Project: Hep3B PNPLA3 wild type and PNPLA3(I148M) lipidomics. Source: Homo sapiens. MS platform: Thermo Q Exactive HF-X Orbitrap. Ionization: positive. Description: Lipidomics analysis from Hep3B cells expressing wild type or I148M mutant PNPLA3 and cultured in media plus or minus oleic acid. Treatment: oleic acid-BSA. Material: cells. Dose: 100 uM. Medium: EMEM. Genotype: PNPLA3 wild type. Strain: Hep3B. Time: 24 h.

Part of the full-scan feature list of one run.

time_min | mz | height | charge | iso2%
19.68 | 205.186 | 1.9e6 | - | -
19.68 | 1576.364 | 1.6e6 | - | -
19.68 | 496.422 | 1.6e6 | - | -
19.68 | 205.432 | 1.6e6 | - | -
19.68 | 205.437 | 1.5e6 | - | -
19.68 | 701.582 | 1.1e6 | - | -
19.70 | 1602.378 | 5.1e6 | 1 | 58
19.70 | 985.879 | 3.3e6 | - | -
19.70 | 815.652 | 3.1e6 | - | -
19.70 | 803.710 | 2.5e6 | - | -
19.70 | 205.181 | 2.2e6 | - | -
19.70 | 520.509 | 1.5e6 | - | -
19.71 | 882.754 | 5.3e6 | - | -
19.71 | 1628.395 | 4.6e6 | 1 | 81
19.71 | 1545.397 | 3.5e6 | 1 | -
19.71 | 863.787 | 2.4e6 | - | -
19.71 | 960.802 | 2.2e6 | - | -
19.71 | 211.684 | 1.9e6 | - | -
19.71 | 211.690 | 1.8e6 | - | -
19.71 | 1499.065 | 1.3e6 | - | -
19.73 | 214.408 | 4.3e6 | - | -
19.73 | 839.599 | 4.3e6 | - | -
19.73 | 827.656 | 3.5e6 | - | -
19.74 | 867.683 | 6.0e6 | 1 | 24
19.74 | 853.716 | 3.7e6 | - | -
19.74 | 1681.433 | 3.2e6 | 1 | -
19.74 | 1654.416 | 2.9e6 | 1 | 104
19.74 | 978.812 | 2.5e6 | - | -
19.74 | 829.727 | 2.1e6 | - | -
19.74 | 854.003 | 2.1e6 | - | -
19.74 | 302.792 | 1.6e6 | - | -
19.74 | 211.936 | 1.4e6 | - | -
19.74 | 438.378 | 1.3e6 | - | -
19.76 | 961.803 | 2.0e6 | - | -
19.76 | 540.446 | 1.2e6 | - | -
19.77 | 602.522 | 7.4e6 | - | -
19.77 | 903.783 | 6.8e6 | 1 | -
19.77 | 902.780 | 6.8e6 | - | -
19.77 | 1777.521 | 6.5e6 | 1 | -
19.77 | 846.678 | 5.6e6 | 1 | -
19.77 | 623.503 | 4.2e6 | 1 | -
19.77 | 1802.522 | 2.7e6 | - | -
19.77 | 687.630 | 2.6e6 | - | -
19.77 | 1828.543 | 2.5e6 | 1 | -
19.77 | 905.759 | 2.1e6 | - | -
19.77 | 1462.055 | 1.7e6 | - | -
19.77 | 846.314 | 1.4e6 | - | -
19.77 | 847.208 | 1.3e6 | - | -
19.79 | 901.725 | 5.8e6 | 1 | -
19.79 | 879.733 | 3.9e6 | - | -
19.79 | 943.714 | 3.6e6 | - | -
19.79 | 1757.466 | 2.2e6 | - | -
19.79 | 1732.459 | 1.8e6 | - | -
19.79 | 597.487 | 1.8e6 | - | -
19.79 | 452.394 | 9.5e5 | - | -
19.80 | 914.815 | 1.9e6 | - | -
19.80 | 218.188 | 1.2e6 | - | -
19.82 | 1680.432 | 3.3e6 | - | -
19.82 | 1250.136 | 3.0e6 | - | -
19.82 | 1267.159 | 2.5e6 | 1 | -
19.82 | 888.798 | 2.4e6 | - | -
19.82 | 917.699 | 1.8e6 | - | -
19.82 | 556.441 | 1.5e6 | - | -
19.83 | 842.670 | 2.1e6 | - | -
19.83 | 947.844 | 1.7e6 | - | -
19.83 | 725.687 | 1.2e6 | - | -
19.83 | 384.325 | 1.2e6 | - | -
19.85 | 1706.446 | 2.2e6 | 1 | -
19.85 | 946.841 | 1.7e6 | - | -
19.85 | 1637.457 | 1.5e6 | 1 | -
19.85 | 827.653 | 9.8e5 | - | -
19.86 | 872.847 | 2.7e6 | - | -
19.86 | 313.321 | 2.0e6 | - | -
19.86 | 784.729 | 1.6e6 | - | -
19.86 | 482.405 | 1.2e6 | - | -
19.86 | 702.536 | 1.1e6 | - | -
19.88 | 893.699 | 5.9e6 | 1 | 27
19.88 | 928.794 | 5.8e6 | 1 | 33
19.88 | 570.457 | 2.3e6 | - | -
19.88 | 880.352 | 2.2e6 | - | -
19.88 | 865.284 | 2.2e6 | - | -
19.88 | 855.742 | 2.1e6 | 1 | -
19.88 | 627.534 | 1.9e6 | - | -
19.88 | 700.606 | 1.8e6 | - | -
19.88 | 1461.053 | 1.8e6 | - | -
19.88 | 1733.464 | 1.8e6 | - | -
19.88 | 759.672 | 1.6e6 | - | -
19.88 | 915.739 | 1.6e6 | 1 | -
19.88 | 724.604 | 1.4e6 | - | -
19.88 | 1713.488 | 1.0e6 | - | -
19.88 | 584.474 | 9.8e5 | - | -
19.89 | 682.653 | 6.6e6 | - | -
19.89 | 1754.521 | 4.7e6 | 1 | 34
19.89 | 888.760 | 3.7e6 | 1 | -
19.89 | 955.813 | 2.3e6 | - | -
19.89 | 986.817 | 2.2e6 | 1 | -
19.89 | 729.656 | 1.8e6 | - | -
19.89 | 906.708 | 1.6e6 | - | -
19.89 | 838.784 | 1.4e6 | - | -
19.89 | 890.962 | 1.3e6 | - | -
19.89 | 352.246 | 6.6e5 | - | -
19.91 | 984.876 | 7.8e6 | - | -
19.91 | 1449.051 | 6.2e6 | 1 | 46
19.91 | 919.713 | 3.6e6 | 1 | -
19.91 | 658.596 | 2.1e6 | - | -
19.91 | 658.509 | 1.7e6 | - | -
19.92 | 969.730 | 6.9e6 | 1 | 39
19.92 | 599.503 | 5.0e6 | 1 | -
19.92 | 1423.037 | 2.5e6 | 1 | -
19.94 | 1004.827 | 7.1e6 | 1 | 34
19.94 | 589.518 | 6.1e6 | - | -
19.94 | 989.830 | 3.0e6 | - | -
19.94 | 1458.040 | 2.1e6 | - | -
19.94 | 237.203 | 1.7e6 | - | -
19.94 | 891.783 | 1.6e6 | - | -
19.94 | 246.101 | 1.2e6 | - | -
19.95 | 604.537 | 8.1e6 | - | -
19.95 | 1803.537 | 7.5e6 | 1 | 102
19.95 | 214.409 | 5.1e6 | - | -
19.95 | 931.773 | 4.8e6 | 1 | -
19.95 | 990.844 | 3.9e6 | 1 | -
19.95 | 940.311 | 3.3e6 | - | -
19.95 | 957.406 | 3.2e6 | - | -
19.95 | 237.196 | 2.6e6 | - | -
19.95 | 964.909 | 1.4e6 | - | -
19.97 | 535.472 | 7.3e6 | 1 | -
19.97 | 1791.538 | 6.5e6 | 1 | 94
19.97 | 978.814 | 4.7e6 | - | -
19.97 | 1651.475 | 3.9e6 | 1 | 52
19.97 | 906.761 | 3.0e6 | - | -
19.97 | 214.412 | 3.0e6 | - | -
19.97 | 958.422 | 2.1e6 | - | -
19.97 | 941.302 | 1.9e6 | - | -
19.97 | 230.692 | 1.8e6 | - | -
19.97 | 968.883 | 1.8e6 | - | -
19.97 | 703.655 | 1.6e6 | - | -
19.97 | 302.790 | 1.5e6 | - | -
19.98 | 1828.539 | 7.9e6 | 1 | -
19.98 | 1777.523 | 4.7e6 | 1 | -
19.98 | 943.713 | 3.6e6 | - | -
19.98 | 623.503 | 3.5e6 | 1 | -
19.98 | 905.754 | 3.2e6 | - | -
19.98 | 1713.489 | 2.8e6 | 1 | -
19.98 | 1478.077 | 2.8e6 | - | -
19.98 | 509.456 | 2.4e6 | - | -
19.98 | 813.693 | 2.3e6 | - | -
19.98 | 1625.461 | 2.2e6 | 1 | -
19.98 | 590.522 | 1.9e6 | - | -
19.98 | 874.727 | 1.8e6 | - | -
19.98 | 230.943 | 1.0e6 | - | -
20.00 | 561.487 | 7.0e6 | 1 | -
20.00 | 563.503 | 5.9e6 | 1 | -
20.00 | 1459.046 | 2.3e6 | 1 | -
20.00 | 1679.495 | 2.1e6 | - | -
20.00 | 704.628 | 1.6e6 | - | -
20.00 | 835.805 | 1.6e6 | - | -
20.01 | 1689.491 | 5.6e6 | 1 | 68
20.01 | 1742.523 | 4.3e6 | 1 | -
20.01 | 872.670 | 2.7e6 | - | -
20.01 | 574.490 | 2.7e6 | - | -
20.01 | 1663.473 | 2.7e6 | 1 | -
20.01 | 901.725 | 1.7e6 | - | -
20.01 | 537.487 | 1.6e6 | - | -
20.01 | 855.683 | 1.5e6 | - | -
20.01 | 639.582 | 1.0e6 | - | -
20.03 | 962.816 | 7.5e6 | 1 | 43
20.03 | 893.699 | 2.5e6 | - | -
20.03 | 482.405 | 1.3e6 | - | -
20.04 | 851.709 | 5.4e6 | 1 | -
20.04 | 839.709 | 4.6e6 | 1 | -
20.04 | 891.740 | 4.1e6 | 1 | -
20.04 | 890.781 | 2.6e6 | - | -
20.04 | 551.503 | 2.2e6 | - | -
20.04 | 867.684 | 1.5e6 | - | -
20.04 | 760.582 | 1.4e6 | - | -
20.04 | 602.522 | 1.3e6 | - | -
20.06 | 865.725 | 5.9e6 | 1 | -
20.06 | 587.503 | 3.3e6 | - | -
20.06 | 684.611 | 2.5e6 | - | -
20.06 | 917.797 | 2.3e6 | - | -
20.06 | 881.699 | 1.6e6 | - | -
20.07 | 665.598 | 4.4e6 | - | -
20.07 | 1501.081 | 1.7e6 | - | -
20.07 | 701.582 | 1.1e6 | - | -
20.09 | 956.774 | 4.9e6 | 1 | -
20.09 | 1768.537 | 4.4e6 | 1 | -
20.09 | 1794.557 | 3.5e6 | 1 | 46
20.09 | 971.746 | 2.1e6 | 1 | -
20.09 | 658.509 | 1.6e6 | - | -
20.09 | 717.613 | 1.1e6 | - | -
20.10 | 945.729 | 8.1e6 | 1 | 41
20.10 | 966.846 | 3.9e6 | - | -
20.12 | 934.094 | 5.7e6 | - | -
20.12 | 917.623 | 5.7e6 | - | -
20.12 | 1837.529 | 4.7e6 | 1 | -
20.12 | 231.196 | 3.4e6 | - | -
20.12 | 965.829 | 3.3e6 | - | -
20.12 | 231.203 | 3.1e6 | - | -
20.12 | 1836.531 | 2.6e6 | - | -
20.12 | 231.446 | 2.2e6 | - | -
